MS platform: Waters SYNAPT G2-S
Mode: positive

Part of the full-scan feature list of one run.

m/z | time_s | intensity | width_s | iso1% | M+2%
476.305 | 550 | 7.6e2 | 102 | - | -
318.202 | 550 | 6.4e2 | 41 | - | -
269.149 | 550 | 6.0e2 | 34 | - | -
828.646 | 550 | 5.9e2 | 61 | - | -
551.501 | 550 | 4.9e2 | 61 | - | -
241.118 | 554 | 1.2e3 | 37 | - | -
376.229 | 554 | 6.7e2 | 46 | - | -
396.208 | 554 | 6.6e2 | 103 | - | -
299.188 | 554 | 6.4e2 | 62 | - | -
723.509 | 554 | 6.2e2 | 41 | - | -
817.642 | 554 | 6.0e2 | 66 | - | -
689.201 | 554 | 5.7e2 | 87 | - | -
205.155 | 554 | 4.8e2 | 37 | - | -
410.284 | 559 | 7.3e2 | 61 | - | -
184.181 | 559 | 6.1e2 | 82 | - | -
751.522 | 559 | 4.9e2 | 20 | - | -
255.135 | 559 | 4.5e2 | 29 | - | -
228.159 | 562 | 9.0e2 | 17 | - | -
253.193 | 562 | 7.9e2 | 54 | - | -
520.331 | 562 | 7.0e2 | 156 | - | -
125.109 | 562 | 6.5e2 | 103 | - | -
193.128 | 562 | 6.5e2 | 58 | - | -
824.561 | 562 | 6.5e2 | 46 | - | -
193.108 | 562 | 6.4e2 | 131 | - | -
846.697 | 562 | 5.8e2 | 102 | - | -
732.536 | 562 | 5.3e2 | 42 | - | -
399.356 | 562 | 4.3e2 | 29 | - | -
327.200 | 567 | 1.2e3 | 223 | - | -
803.644 | 567 | 9.7e2 | 91 | - | -
149.024 | 567 | 9.5e2 | 223 | - | -
125.071 | 567 | 9.1e2 | 211 | - | -
518.243 | 567 | 8.3e2 | 41 | - | -
357.067 | 567 | 8.1e2 | 194 | - | -
459.474 | 567 | 7.9e2 | 103 | - | -
814.637 | 567 | 7.0e2 | 58 | - | -
431.085 | 567 | 6.6e2 | 120 | - | -
839.621 | 567 | 6.2e2 | 49 | - | -
326.965 | 567 | 6.0e2 | 78 | - | -
313.183 | 567 | 5.6e2 | 25 | - | -
710.203 | 567 | 4.9e2 | 49 | - | -
208.133 | 571 | 8.3e2 | 95 | - | -
829.293 | 571 | 7.6e2 | 61 | - | -
835.594 | 571 | 6.0e2 | 32 | - | -
291.156 | 571 | 5.4e2 | 66 | - | -
840.648 | 571 | 4.6e2 | 37 | - | -
201.125 | 571 | 3.9e2 | 29 | - | -
267.136 | 571 | 3.4e2 | 22 | - | -
130.050 | 575 | 1.1e3 | 44 | - | -
591.313 | 575 | 9.6e2 | 20 | - | -
789.636 | 575 | 9.2e2 | 103 | 60 | -
803.656 | 575 | 8.7e2 | 51 | - | -
757.395 | 575 | 7.9e2 | 144 | - | -
564.358 | 575 | 7.3e2 | 168 | - | -
837.606 | 575 | 6.9e2 | 71 | - | -
738.416 | 575 | 6.5e2 | 37 | - | -
222.988 | 575 | 6.4e2 | 20 | - | -
292.190 | 575 | 4.9e2 | 20 | - | -
170.137 | 579 | 1.0e3 | 139 | - | -
829.668 | 579 | 9.5e2 | 75 | - | -
816.656 | 579 | 8.0e2 | 61 | - | -
412.250 | 579 | 7.5e2 | 16 | - | -
252.195 | 579 | 7.1e2 | 111 | - | -
234.132 | 579 | 6.1e2 | 37 | - | -
439.194 | 579 | 5.2e2 | 46 | - | -
310.184 | 579 | 5.0e2 | 91 | - | -
835.361 | 579 | 4.9e2 | 29 | - | -
732.545 | 579 | 4.6e2 | 46 | - | -
160.133 | 583 | 1.1e3 | 95 | - | -
458.223 | 583 | 8.2e2 | 112 | - | -
839.637 | 583 | 7.9e2 | 32 | - | -
152.107 | 583 | 7.8e2 | 165 | - | -
537.165 | 583 | 6.7e2 | 70 | - | -
303.118 | 583 | 6.7e2 | 71 | - | -
582.827 | 583 | 6.5e2 | 44 | - | -
384.222 | 583 | 6.4e2 | 124 | - | -
638.331 | 583 | 6.1e2 | 49 | - | -
476.280 | 583 | 5.7e2 | 32 | - | -
128.071 | 583 | 5.0e2 | 34 | - | -
305.158 | 583 | 4.9e2 | 29 | - | -
371.226 | 587 | 1.1e3 | 206 | - | -
336.188 | 587 | 8.2e2 | 20 | - | -
590.815 | 587 | 7.8e2 | 46 | - | -
238.180 | 587 | 7.6e2 | 61 | - | -
311.204 | 587 | 7.0e2 | 37 | - | -
814.624 | 587 | 6.4e2 | 34 | - | -
283.262 | 587 | 5.9e2 | 87 | - | -
797.397 | 591 | 9.7e2 | 41 | 62 | -
815.659 | 591 | 8.8e2 | 95 | - | -
138.092 | 591 | 7.8e2 | 194 | - | -
227.201 | 591 | 5.4e2 | 46 | - | -
385.127 | 596 | 1.0e3 | 29 | - | -
550.331 | 596 | 9.8e2 | 58 | - | -
214.253 | 596 | 6.4e2 | 131 | - | -
666.659 | 596 | 5.9e2 | 25 | - | -
475.152 | 596 | 5.4e2 | 37 | - | -
430.240 | 596 | 4.8e2 | 29 | - | -
210.185 | 596 | 4.8e2 | 108 | - | -
824.552 | 599 | 1.1e3 | 82 | - | -
321.057 | 599 | 9.8e2 | 17 | - | -
511.279 | 599 | 6.8e2 | 49 | - | -
723.508 | 599 | 6.3e2 | 32 | - | -
612.189 | 599 | 6.3e2 | 20 | - | -
195.157 | 599 | 5.3e2 | 37 | - | -
738.424 | 604 | 8.1e2 | 124 | - | -
280.174 | 604 | 7.8e2 | 53 | - | -
459.279 | 604 | 7.2e2 | 78 | - | -
200.128 | 604 | 7.0e2 | 61 | - | -
290.175 | 604 | 6.2e2 | 78 | - | -
324.201 | 604 | 6.2e2 | 107 | - | -
103.956 | 604 | 4.7e2 | 29 | - | -
412.245 | 608 | 1.0e3 | 107 | - | -
666.994 | 608 | 8.2e2 | 111 | - | -
843.660 | 608 | 6.9e2 | 29 | - | -
608.385 | 608 | 6.8e2 | 92 | - | -
648.784 | 608 | 5.9e2 | 36 | - | -
285.142 | 608 | 3.9e2 | 32 | - | -
550.339 | 611 | 9.6e2 | 103 | - | -
209.166 | 611 | 9.2e2 | 61 | - | -
788.619 | 611 | 7.9e2 | 73 | - | -
752.233 | 611 | 7.3e2 | 148 | - | -
751.398 | 611 | 6.4e2 | 25 | - | -
544.280 | 611 | 6.1e2 | 32 | - | -
640.799 | 611 | 5.8e2 | 44 | - | -
371.260 | 611 | 5.5e2 | 20 | - | -
759.565 | 611 | 4.6e2 | 46 | - | -
409.186 | 611 | 4.2e2 | 24 | - | -
197.129 | 611 | 4.2e2 | 32 | - | -
222.133 | 616 | 7.8e2 | 83 | - | -
269.266 | 616 | 6.2e2 | 107 | - | -
283.048 | 616 | 6.2e2 | 37 | - | -
813.634 | 616 | 6.1e2 | 29 | - | -
146.093 | 620 | 1.1e3 | 34 | - | -
239.148 | 620 | 9.9e2 | 29 | - | -
298.152 | 620 | 8.4e2 | 20 | - | -
815.653 | 620 | 8.1e2 | 25 | - | -
172.098 | 620 | 7.9e2 | 34 | - | -
272.196 | 620 | 6.8e2 | 53 | - | -
456.259 | 620 | 6.3e2 | 44 | - | -
146.118 | 620 | 6.1e2 | 102 | - | -
390.186 | 625 | 1.1e3 | 29 | - | -
407.202 | 625 | 8.4e2 | 25 | - | -
825.555 | 625 | 7.4e2 | 58 | - | -
702.406 | 625 | 5.5e2 | 46 | - | -
738.921 | 625 | 4.9e2 | 41 | - | -
509.259 | 628 | 1.1e3 | 95 | - | -
375.098 | 628 | 8.4e2 | 194 | - | -
445.263 | 628 | 7.7e2 | 139 | - | -
838.237 | 628 | 7.5e2 | 82 | - | -
600.466 | 628 | 5.9e2 | 66 | - | -
611.327 | 628 | 4.4e2 | 51 | - | -
485.262 | 633 | 9.6e2 | 42 | - | -
519.177 | 633 | 9.2e2 | 115 | - | -
159.114 | 633 | 6.9e2 | 100 | - | -
841.667 | 633 | 5.9e2 | 20 | - | -
480.267 | 633 | 5.3e2 | 41 | - | -
125.109 | 633 | 4.5e2 | 25 | - | -
442.750 | 637 | 6.7e2 | 34 | - | -
788.932 | 637 | 6.7e2 | 29 | - | -
392.238 | 637 | 5.5e2 | 29 | - | -
533.262 | 637 | 5.2e2 | 32 | - | -
241.155 | 640 | 9.6e2 | 65 | - | -
688.203 | 640 | 9.5e2 | 20 | - | -
407.335 | 640 | 6.2e2 | 49 | - | -
266.161 | 640 | 6.2e2 | 37 | - | -
209.201 | 640 | 6.2e2 | 25 | - | -
646.322 | 640 | 5.5e2 | 29 | - | -
320.218 | 640 | 5.2e2 | 29 | - | -
275.207 | 645 | 9.7e2 | 87 | - | -
357.212 | 645 | 7.4e2 | 58 | - | -
666.330 | 645 | 7.3e2 | 99 | - | -
840.427 | 645 | 7.1e2 | 54 | - | -
352.220 | 645 | 6.9e2 | 25 | - | -
252.142 | 645 | 6.6e2 | 36 | - | -
223.145 | 645 | 5.5e2 | 33 | - | -
170.129 | 649 | 4.5e2 | 22 | - | -
307.201 | 654 | 1.0e3 | 92 | - | -
290.176 | 654 | 8.3e2 | 42 | - | -
230.096 | 654 | 6.7e2 | 34 | - | -
399.357 | 654 | 6.6e2 | 61 | - | -
506.313 | 654 | 4.9e2 | 37 | - | -
363.310 | 654 | 4.2e2 | 25 | - | -
156.077 | 657 | 1.1e3 | 75 | - | -
252.196 | 657 | 8.7e2 | 33 | - | -
294.205 | 657 | 8.6e2 | 66 | - | -
238.119 | 657 | 8.0e2 | 24 | - | -
447.135 | 657 | 7.3e2 | 22 | - | -
225.125 | 657 | 7.1e2 | 61 | - | -
192.139 | 657 | 7.1e2 | 128 | - | -
427.389 | 657 | 7.0e2 | 70 | - | -
195.113 | 657 | 6.6e2 | 17 | - | -
212.201 | 657 | 6.4e2 | 58 | - | -
180.102 | 657 | 6.0e2 | 104 | - | -
665.154 | 657 | 5.9e2 | 17 | - | -
342.138 | 657 | 5.5e2 | 37 | - | -
286.310 | 657 | 5.3e2 | 37 | - | -
154.086 | 657 | 5.3e2 | 37 | - | -
250.127 | 662 | 9.4e2 | 25 | - | -
240.170 | 662 | 8.9e2 | 78 | - | -
303.237 | 662 | 6.8e2 | 33 | - | -
751.061 | 662 | 5.6e2 | 34 | - | -
112.087 | 666 | 8.0e2 | 54 | - | -
432.253 | 666 | 7.6e2 | 33 | - | -
666.242 | 666 | 7.3e2 | 24 | - | -
306.306 | 666 | 6.3e2 | 16 | - | -
157.109 | 666 | 5.9e2 | 41 | - | -
828.291 | 666 | 5.7e2 | 29 | - | -
476.304 | 666 | 5.5e2 | 29 | - | -
530.276 | 669 | 9.5e2 | 21 | - | -
401.236 | 669 | 9.2e2 | 223 | - | -
746.460 | 669 | 8.2e2 | 17 | - | -
132.102 | 669 | 7.6e2 | 236 | - | -
519.179 | 669 | 7.0e2 | 29 | - | -
205.155 | 669 | 6.8e2 | 87 | - | -
178.144 | 674 | 8.7e2 | 186 | - | -
227.183 | 674 | 7.8e2 | 195 | - | -
513.769 | 674 | 6.5e2 | 29 | - | -
537.167 | 674 | 5.9e2 | 53 | - | -
340.196 | 678 | 1.0e3 | 179 | - | -
751.398 | 678 | 1.0e3 | 58 | - | -
704.199 | 678 | 7.9e2 | 58 | - | -
347.120 | 678 | 7.2e2 | 83 | - | -
842.418 | 678 | 6.8e2 | 25 | - | -
432.278 | 678 | 6.6e2 | 37 | - | -
811.673 | 683 | 7.3e2 | 21 | - | -
381.720 | 683 | 5.6e2 | 33 | - | -
788.946 | 686 | 9.6e2 | 45 | 93 | -
696.559 | 686 | 9.4e2 | 41 | - | -
217.105 | 686 | 8.0e2 | 46 | - | -
195.122 | 686 | 5.7e2 | 38 | - | -
266.123 | 691 | 9.5e2 | 21 | - | -
177.112 | 691 | 9.3e2 | 238 | - | -
428.272 | 691 | 7.4e2 | 50 | - | -
701.411 | 691 | 6.0e2 | 29 | - | -
229.155 | 695 | 1.1e3 | 46 | - | -
750.371 | 695 | 9.2e2 | 21 | - | -
409.282 | 695 | 8.0e2 | 34 | - | -
550.341 | 695 | 5.9e2 | 58 | - | -
784.843 | 695 | 4.7e2 | 25 | - | -
706.380 | 698 | 1.2e3 | 29 | - | -
811.738 | 698 | 1.1e3 | 46 | - | -
703.165 | 698 | 1.1e3 | 29 | - | -
612.174 | 698 | 1.1e3 | 25 | - | -
746.716 | 698 | 9.4e2 | 25 | - | -
807.921 | 698 | 7.8e2 | 34 | - | -
556.443 | 698 | 7.0e2 | 38 | - | -
758.388 | 703 | 9.7e2 | 63 | - | -
414.754 | 703 | 8.9e2 | 50 | - | -
827.376 | 703 | 8.0e2 | 38 | - | -
816.041 | 703 | 7.0e2 | 34 | - | -
786.411 | 703 | 6.0e2 | 21 | - | -
750.390 | 703 | 5.9e2 | 50 | - | -
836.220 | 707 | 1.2e3 | 38 | - | -
816.410 | 707 | 7.0e2 | 38 | - | -
654.345 | 707 | 5.8e2 | 34 | - | -
701.356 | 712 | 1.1e3 | 46 | - | -
814.330 | 712 | 1.0e3 | 21 | - | -
457.269 | 712 | 9.2e2 | 91 | - | -
536.165 | 712 | 9.1e2 | 199 | - | -
144.113 | 712 | 8.8e2 | 34 | - | -
619.333 | 712 | 8.8e2 | 25 | - | -
415.254 | 715 | 1.1e3 | 58 | - | -
748.047 | 715 | 9.6e2 | 55 | - | -
828.952 | 715 | 8.3e2 | 50 | - | -
239.149 | 715 | 6.5e2 | 25 | - | -
197.644 | 720 | 1.1e3 | 21 | - | -
813.921 | 720 | 1.1e3 | 29 | - | -
720.386 | 720 | 6.7e2 | 55 | - | -
814.735 | 720 | 6.2e2 | 21 | - | -
635.343 | 724 | 1.0e3 | 75 | - | -
829.057 | 724 | 9.7e2 | 38 | - | -
816.108 | 727 | 1.2e3 | 38 | - | -
746.136 | 727 | 1.1e3 | 46 | - | -
557.302 | 727 | 1.1e3 | 67 | - | -
506.280 | 732 | 7.1e2 | 38 | - | -
769.137 | 736 | 1.2e3 | 42 | - | -
174.124 | 736 | 1.1e3 | 34 | - | -
814.161 | 736 | 1.0e3 | 24 | - | -
346.244 | 736 | 1.0e3 | 24 | - | -
817.808 | 736 | 8.9e2 | 38 | - | -
445.260 | 741 | 1.0e3 | 125 | - | -
837.428 | 741 | 9.7e2 | 33 | - | -
840.411 | 741 | 9.4e2 | 26 | - | -
758.369 | 744 | 1.2e3 | 26 | - | -
759.720 | 744 | 1.1e3 | 29 | - | -
319.161 | 744 | 9.6e2 | 29 | - | -
251.165 | 749 | 1.2e3 | 92 | - | -
813.107 | 749 | 1.1e3 | 21 | - | -
772.388 | 749 | 9.4e2 | 33 | - | -
823.422 | 757 | 1.1e3 | 29 | - | -
833.435 | 757 | 1.1e3 | 43 | - | -
360.233 | 757 | 8.5e2 | 26 | - | -
128.071 | 762 | 1.2e3 | 38 | - | -
296.170 | 762 | 9.3e2 | 137 | - | -
796.399 | 762 | 7.6e2 | 67 | - | -
809.736 | 765 | 1.1e3 | 105 | - | -
809.671 | 770 | 1.2e3 | 51 | - | -
827.062 | 770 | 1.2e3 | 59 | - | -
830.156 | 774 | 8.2e2 | 43 | - | -
798.415 | 782 | 1.1e3 | 21 | - | -
844.583 | 786 | 1.1e3 | 59 | - | -
358.306 | 921 | 1.2e3 | 29 | - | -
193.108 | 921 | 1.1e3 | 20 | - | -
166.107 | 921 | 1.1e3 | 37 | - | -
346.310 | 926 | 1.1e3 | 32 | - | -
759.575 | 933 | 1.1e3 | 37 | - | -
747.587 | 933 | 7.7e2 | 36 | - | -
413.265 | 933 | 5.3e2 | 29 | - | -
192.889 | 933 | 4.8e2 | 29 | - | -
811.620 | 938 | 1.0e3 | 24 | - | -
409.282 | 938 | 6.6e2 | 29 | - | -
837.607 | 938 | 5.9e2 | 89 | - | -
792.707 | 942 | 1.2e3 | 29 | - | -
179.036 | 942 | 9.2e2 | 57 | - | -
759.639 | 942 | 7.1e2 | 24 | - | -
505.093 | 942 | 5.2e2 | 17 | - | -
192.981 | 942 | 5.2e2 | 24 | - | -
785.655 | 942 | 4.8e2 | 17 | - | -
400.984 | 946 | 1.2e3 | 147 | - | -
766.686 | 946 | 1.1e3 | 29 | - | -
640.585 | 946 | 1.1e3 | 168 | - | -
324.986 | 946 | 1.0e3 | 64 | - | -
818.718 | 946 | 1.0e3 | 20 | - | -
445.118 | 946 | 1.0e3 | 73 | - | -
754.692 | 946 | 9.5e2 | 17 | - | -
776.633 | 946 | 9.4e2 | 22 | - | -
806.730 | 946 | 7.8e2 | 52 | - | -
547.472 | 946 | 7.5e2 | 32 | - | -
506.103 | 946 | 5.3e2 | 17 | - | -
248.059 | 946 | 4.8e2 | 33 | - | -
489.054 | 950 | 1.2e3 | 53 | 44 | -
495.438 | 950 | 1.1e3 | 45 | 36 | -
209.011 | 950 | 9.5e2 | 69 | - | -
120.982 | 950 | 8.4e2 | 61 | - | -
799.673 | 950 | 8.1e2 | 29 | - | -
640.579 | 950 | 7.9e2 | 69 | - | -
265.020 | 950 | 6.7e2 | 128 | - | -
835.768 | 950 | 6.4e2 | 32 | - | -
773.653 | 950 | 6.1e2 | 32 | - | -
252.197 | 950 | 5.5e2 | 24 | - | -
372.099 | 950 | 5.2e2 | 20 | - | -
839.711 | 950 | 5.0e2 | 33 | - | -
766.702 | 950 | 4.6e2 | 20 | - | -
599.501 | 955 | 1.2e3 | 32 | - | -
521.454 | 955 | 1.2e3 | 29 | - | -
813.691 | 955 | 1.0e3 | 25 | 43 | -
417.033 | 955 | 1.0e3 | 57 | - | -
815.706 | 955 | 9.8e2 | 29 | - | -
827.708 | 955 | 9.5e2 | 29 | - | -
828.710 | 955 | 8.8e2 | 29 | - | -
237.080 | 955 | 8.2e2 | 126 | - | -
764.220 | 955 | 7.7e2 | 29 | - | -
294.207 | 955 | 7.4e2 | 53 | - | -
291.995 | 955 | 7.1e2 | 94 | - | -
222.084 | 955 | 5.8e2 | 45 | - | -
709.612 | 955 | 5.6e2 | 33 | - | -
731.531 | 955 | 3.6e2 | 45 | - | -
790.649 | 958 | 8.2e2 | 15 | - | -
710.197 | 958 | 7.4e2 | 49 | - | -
556.442 | 958 | 6.3e2 | 57 | - | -
369.350 | 962 | 1.2e3 | 41 | - | -
745.547 | 962 | 4.7e2 | 61 | - | -
829.716 | 967 | 1.2e3 | 37 | - | -
371.064 | 967 | 8.3e2 | 94 | - | -
577.122 | 967 | 8.1e2 | 82 | - | -
253.191 | 967 | 7.8e2 | 29 | - | -
737.636 | 967 | 7.1e2 | 25 | - | -
208.032 | 967 | 6.9e2 | 94 | - | -
267.999 | 967 | 6.4e2 | 69 | - | -
297.045 | 967 | 6.2e2 | 188 | - | -
591.529 | 967 | 5.9e2 | 29 | - | -
776.572 | 967 | 5.1e2 | 29 | - | -
268.997 | 967 | 5.0e2 | 37 | - | -
732.549 | 967 | 4.7e2 | 57 | - | -
608.393 | 967 | 3.9e2 | 32 | - | -
829.725 | 970 | 9.9e2 | 29 | - | -
606.548 | 970 | 8.2e2 | 32 | - | -
313.273 | 970 | 6.4e2 | 135 | - | -
195.158 | 970 | 6.2e2 | 20 | - | -
401.236 | 970 | 4.7e2 | 29 | - | -
788.597 | 970 | 4.4e2 | 49 | - | -
694.627 | 970 | 4.1e2 | 29 | - | -
474.999 | 975 | 9.0e2 | 29 | - | -
584.471 | 975 | 6.4e2 | 119 | - | -
570.594 | 975 | 6.2e2 | 41 | - | -
638.605 | 975 | 5.7e2 | 61 | - | -
328.963 | 975 | 5.0e2 | 50 | - | -
308.025 | 975 | 5.0e2 | 131 | - | -
605.548 | 979 | 1.1e3 | 29 | - | -
843.727 | 979 | 5.6e2 | 25 | - | -
672.523 | 979 | 5.1e2 | 40 | - | -
401.983 | 979 | 4.2e2 | 74 | - | -
195.112 | 979 | 4.0e2 | 17 | - | -
580.532 | 983 | 8.6e2 | 49 | - | -
669.619 | 983 | 8.5e2 | 52 | - | -
607.563 | 983 | 7.7e2 | 69 | - | -
512.412 | 983 | 7.6e2 | 82 | - | -
506.099 | 983 | 4.6e2 | 37 | - | -
429.238 | 983 | 3.9e2 | 29 | - | -
233.076 | 983 | 3.8e2 | 20 | - | -
803.639 | 987 | 7.1e2 | 24 | - | -
